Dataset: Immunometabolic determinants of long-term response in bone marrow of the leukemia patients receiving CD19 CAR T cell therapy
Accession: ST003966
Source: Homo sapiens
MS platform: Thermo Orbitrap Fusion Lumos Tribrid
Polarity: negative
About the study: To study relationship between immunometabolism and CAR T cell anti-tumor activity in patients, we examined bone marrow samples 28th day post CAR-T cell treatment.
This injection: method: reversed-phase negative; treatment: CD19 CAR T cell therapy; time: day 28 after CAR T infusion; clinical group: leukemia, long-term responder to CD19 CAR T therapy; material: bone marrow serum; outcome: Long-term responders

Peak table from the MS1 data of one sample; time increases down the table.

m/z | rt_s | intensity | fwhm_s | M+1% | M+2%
272.9917 | 64 | 4.1e5 | 4 | - | -
525.9045 | 64 | 3.5e5 | 3 | - | -
469.9431 | 64 | 3.2e5 | 3 | - | -
276.9603 | 64 | 2.9e5 | 5 | - | -
527.9018 | 64 | 2.8e5 | 3 | - | -
686.8881 | 64 | 2.6e5 | 2 | - | -
585.8606 | 64 | 2.4e5 | 2 | - | -
274.9887 | 64 | 2.2e5 | 3 | - | -
343.8919 | 64 | 2.1e5 | 3 | - | -
403.0368 | 64 | 2.1e5 | 3 | - | -
312.9375 | 64 | 2.0e5 | 3 | - | -
411.9846 | 64 | 1.9e5 | 2 | - | -
222.9728 | 64 | 1.8e5 | 3 | - | -
523.9075 | 64 | 1.8e5 | 2 | - | -
334.9447 | 64 | 1.8e5 | 3 | - | -
583.8633 | 64 | 1.7e5 | 2 | - | -
314.9342 | 64 | 1.7e5 | 3 | - | -
688.8850 | 64 | 1.6e5 | 2 | - | -
221.8639 | 65 | 6.7e5 | 3 | - | -
219.8667 | 65 | 6.3e5 | 3 | - | -
350.0314 | 65 | 4.0e5 | 3 | - | -
225.0496 | 65 | 3.6e5 | 2 | - | -
352.0285 | 65 | 3.1e5 | 2 | - | -
139.9848 | 65 | 3.0e5 | 3 | - | -
283.0083 | 65 | 2.4e5 | 2 | - | -
223.8610 | 65 | 2.1e5 | 3 | - | -
178.8586 | 65 | 2.1e5 | 5 | - | -
213.0178 | 65 | 2.1e5 | 3 | - | -
195.0520 | 65 | 9.9e5 | 3 | - | -
203.0674 | 65 | 3.8e5 | 3 | - | -
185.0572 | 65 | 2.6e5 | 2 | - | -
253.0101 | 65 | 1.7e5 | 3 | - | -
317.1109 | 65 | 1.6e5 | 2 | - | -
245.0438 | 65 | 1.6e5 | 4 | - | -
203.7993 | 66 | 9.6e5 | 12 | - | -
165.0408 | 66 | 5.1e5 | 3 | - | -
368.0600 | 66 | 3.9e5 | 3 | - | -
258.9828 | 66 | 2.2e5 | 3 | - | -
221.9516 | 66 | 1.5e5 | 6 | - | -
377.0865 | 67 | 1.1e6 | 3 | 14 | 32
159.8791 | 67 | 3.8e5 | 14 | - | -
141.8684 | 67 | 2.7e5 | 13 | - | -
161.8761 | 67 | 2.6e5 | 13 | - | -
175.8499 | 67 | 2.2e5 | 11 | - | -
157.0371 | 67 | 1.9e5 | 3 | - | -
143.8655 | 67 | 1.8e5 | 10 | - | -
130.0625 | 67 | 1.7e5 | 2 | - | -
390.0422 | 67 | 1.7e5 | 3 | - | -
243.7557 | 67 | 1.1e6 | 3 | - | -
192.9895 | 67 | 1.0e6 | 3 | - | -
239.7612 | 67 | 8.6e5 | 6 | - | -
194.9868 | 67 | 3.0e5 | 3 | - | -
245.7529 | 67 | 2.6e5 | 8 | - | -
185.0228 | 67 | 1.7e5 | 5 | - | -
112.9859 | 68 | 8.8e5 | 3 | - | -
211.8312 | 68 | 2.6e5 | 18 | - | -
197.7944 | 68 | 2.2e5 | 7 | - | -
215.9053 | 68 | 1.9e5 | 2 | - | -
296.0873 | 68 | 9.9e5 | 3 | 11 | -
354.0462 | 68 | 4.6e5 | 3 | - | -
425.0822 | 68 | 2.8e5 | 3 | - | -
197.7912 | 68 | 1.5e5 | 8 | - | -
197.7975 | 69 | 7.1e5 | 12 | - | -
197.7998 | 69 | 6.5e5 | 14 | - | -
195.8036 | 69 | 4.8e5 | 8 | - | -
199.7940 | 69 | 3.1e5 | 13 | - | -
412.0052 | 69 | 2.1e5 | 3 | - | -
160.0621 | 69 | 2.0e5 | 3 | - | -
209.8089 | 69 | 8.6e5 | 5 | - | -
176.8372 | 69 | 7.2e5 | 10 | 12 | 13
207.8119 | 69 | 6.4e5 | 5 | - | -
195.8012 | 69 | 5.8e5 | 12 | - | -
211.8060 | 69 | 4.8e5 | 5 | - | -
173.8433 | 69 | 2.7e5 | 10 | - | -
175.8402 | 69 | 2.4e5 | 10 | - | -
256.0600 | 69 | 1.8e5 | 5 | - | -
156.9256 | 69 | 1.7e5 | 18 | - | -
539.1401 | 70 | 7.2e5 | 4 | 19 | 31
287.9269 | 70 | 4.0e5 | 3 | - | -
203.8445 | 70 | 3.8e5 | 18 | - | -
154.8692 | 70 | 3.3e5 | 13 | - | -
316.7082 | 70 | 2.5e5 | 6 | - | -
289.9239 | 70 | 2.2e5 | 3 | - | -
156.8662 | 70 | 2.0e5 | 13 | - | -
132.9006 | 71 | 5.3e5 | 8 | - | -
105.0196 | 71 | 4.8e5 | 4 | - | -
260.9656 | 71 | 2.2e5 | 3 | - | -
164.9754 | 71 | 1.7e5 | 4 | - | -
209.0670 | 71 | 3.5e5 | 4 | - | -
149.0460 | 71 | 3.1e5 | 5 | - | -
196.8434 | 71 | 2.4e5 | 3 | - | -
177.0410 | 71 | 1.8e5 | 4 | - | -
125.0182 | 72 | 3.0e5 | 2 | - | -
173.0936 | 72 | 9.8e5 | 3 | - | -
256.9914 | 72 | 3.8e5 | 3 | - | -
278.9733 | 73 | 1.8e5 | 3 | - | -
178.0645 | 74 | 8.8e5 | 3 | - | -
135.8951 | 74 | 7.3e5 | 3 | - | -
227.1043 | 74 | 4.3e5 | 2 | - | -
180.0615 | 74 | 3.2e5 | 3 | - | -
154.8988 | 74 | 2.6e5 | 19 | - | -
146.8671 | 74 | 2.0e5 | 12 | - | -
144.8701 | 74 | 1.9e5 | 9 | - | -
166.8550 | 74 | 2.1e5 | 8 | - | -
164.8397 | 75 | 4.1e5 | 8 | - | -
144.0669 | 75 | 2.8e5 | 2 | - | -
154.8771 | 75 | 2.7e5 | 9 | - | -
290.0889 | 75 | 2.4e5 | 2 | - | -
166.8361 | 75 | 2.2e5 | 8 | - | -
167.8541 | 75 | 2.1e5 | 8 | - | -
171.8476 | 75 | 1.9e5 | 8 | - | -
632.2063 | 75 | 1.8e5 | 6 | 27 | -
343.9953 | 76 | 1.6e5 | 12 | - | -
154.9190 | 76 | 1.5e5 | 17 | - | -
178.8792 | 76 | 1.1e6 | 9 | - | -
180.8762 | 76 | 7.9e5 | 10 | - | -
174.8875 | 76 | 4.9e5 | 8 | - | -
154.9286 | 76 | 4.7e5 | 18 | - | -
152.8805 | 76 | 3.9e5 | 9 | - | -
150.8842 | 76 | 3.7e5 | 9 | - | -
176.8843 | 76 | 2.6e5 | 8 | - | -
413.6508 | 76 | 2.3e5 | 3 | - | -
411.6539 | 76 | 2.2e5 | 3 | - | -
176.9939 | 76 | 1.8e5 | 6 | - | -
228.8615 | 76 | 1.7e5 | 6 | - | -
182.8731 | 76 | 1.6e5 | 9 | - | -
441.6824 | 76 | 1.6e5 | 3 | - | -
439.6853 | 76 | 1.5e5 | 3 | - | -
415.6480 | 76 | 1.5e5 | 3 | - | -
151.0073 | 77 | 3.6e5 | 7 | - | -
188.9079 | 78 | 1.1e6 | 5 | - | -
190.9050 | 78 | 4.2e5 | 5 | - | -
160.9129 | 78 | 3.2e5 | 5 | - | -
162.9088 | 78 | 2.6e5 | 14 | - | -
225.8976 | 79 | 6.3e5 | 5 | - | -
369.0057 | 79 | 3.9e5 | 10 | 16 | -
227.8947 | 79 | 2.1e5 | 5 | - | -
217.8657 | 79 | 7.9e5 | 6 | - | -
254.9818 | 79 | 3.1e5 | 3 | - | -
156.8956 | 79 | 2.2e5 | 22 | - | -
241.7938 | 79 | 1.8e5 | 6 | - | -
255.8223 | 80 | 1.0e6 | 3 | - | -
257.8193 | 80 | 1.0e6 | 3 | - | -
117.9287 | 80 | 6.5e5 | 24 | - | -
153.8687 | 81 | 9.7e5 | 3 | - | -
127.8704 | 81 | 9.6e5 | 21 | - | -
258.0026 | 81 | 7.4e5 | 5 | 11 | 70
155.8659 | 81 | 5.4e5 | 2 | - | -
136.8918 | 81 | 1.2e6 | 4 | - | -
288.9575 | 81 | 8.9e5 | 4 | - | -
250.9838 | 81 | 8.7e5 | 4 | - | -
135.8948 | 81 | 4.2e5 | 4 | - | -
325.9902 | 81 | 2.4e5 | 5 | - | -
240.0365 | 81 | 2.3e5 | 5 | - | -
242.0326 | 81 | 2.2e5 | 5 | - | -
259.0155 | 81 | 1.9e5 | 5 | - | -
282.9680 | 81 | 1.8e5 | 4 | - | -
327.9872 | 81 | 1.8e5 | 5 | - | -
266.0359 | 81 | 1.7e5 | 5 | - | -
137.8919 | 81 | 1.7e5 | 4 | - | -
252.9809 | 81 | 1.6e5 | 4 | - | -
253.9915 | 81 | 1.6e5 | 5 | - | -
267.0351 | 81 | 1.6e5 | 5 | - | -
129.8675 | 81 | 1.5e5 | 24 | - | -
124.8913 | 81 | 1.5e5 | 9 | - | -
146.0459 | 82 | 9.6e5 | 3 | 6 | -
348.1681 | 82 | 8.0e5 | 3 | 11 | -
191.0199 | 82 | 5.8e5 | 5 | - | -
347.1551 | 82 | 3.4e5 | 4 | 15 | 41
394.1735 | 82 | 3.4e5 | 3 | 15 | -
114.9342 | 82 | 2.8e5 | 15 | - | -
336.0190 | 82 | 2.4e5 | 5 | - | -
341.1475 | 82 | 1.8e5 | 4 | - | -
118.9270 | 82 | 1.7e5 | 15 | - | -
207.0444 | 82 | 4.8e5 | 3 | - | -
115.9208 | 82 | 4.7e5 | 9 | - | -
338.1394 | 82 | 3.1e5 | 3 | - | -
473.2973 | 82 | 2.8e5 | 3 | 20 | -
100.9337 | 82 | 2.8e5 | 9 | - | -
357.1839 | 82 | 2.6e5 | 3 | 19 | -
427.2919 | 82 | 2.4e5 | 3 | 20 | -
249.9946 | 82 | 2.2e5 | 3 | - | -
222.0259 | 82 | 2.2e5 | 5 | - | -
215.0264 | 82 | 2.1e5 | 4 | - | -
260.0233 | 82 | 2.1e5 | 4 | - | -
123.9020 | 82 | 2.0e5 | 4 | - | -
225.0546 | 82 | 1.6e5 | 4 | - | -
124.1219 | 83 | 6.3e5 | 4 | - | -
122.8942 | 83 | 4.5e5 | 9 | - | -
141.9126 | 83 | 4.3e5 | 4 | - | -
250.0653 | 83 | 2.9e5 | 5 | - | -
123.9465 | 83 | 2.9e5 | 4 | - | -
252.0609 | 83 | 2.9e5 | 5 | - | -
232.0546 | 83 | 2.7e5 | 5 | - | -
170.8709 | 83 | 2.4e5 | 10 | - | -
276.0646 | 83 | 2.2e5 | 4 | - | -
126.8811 | 83 | 2.2e5 | 10 | - | -
161.8572 | 83 | 2.1e5 | 6 | - | -
277.0638 | 83 | 2.1e5 | 4 | - | -
270.0520 | 83 | 2.0e5 | 5 | - | -
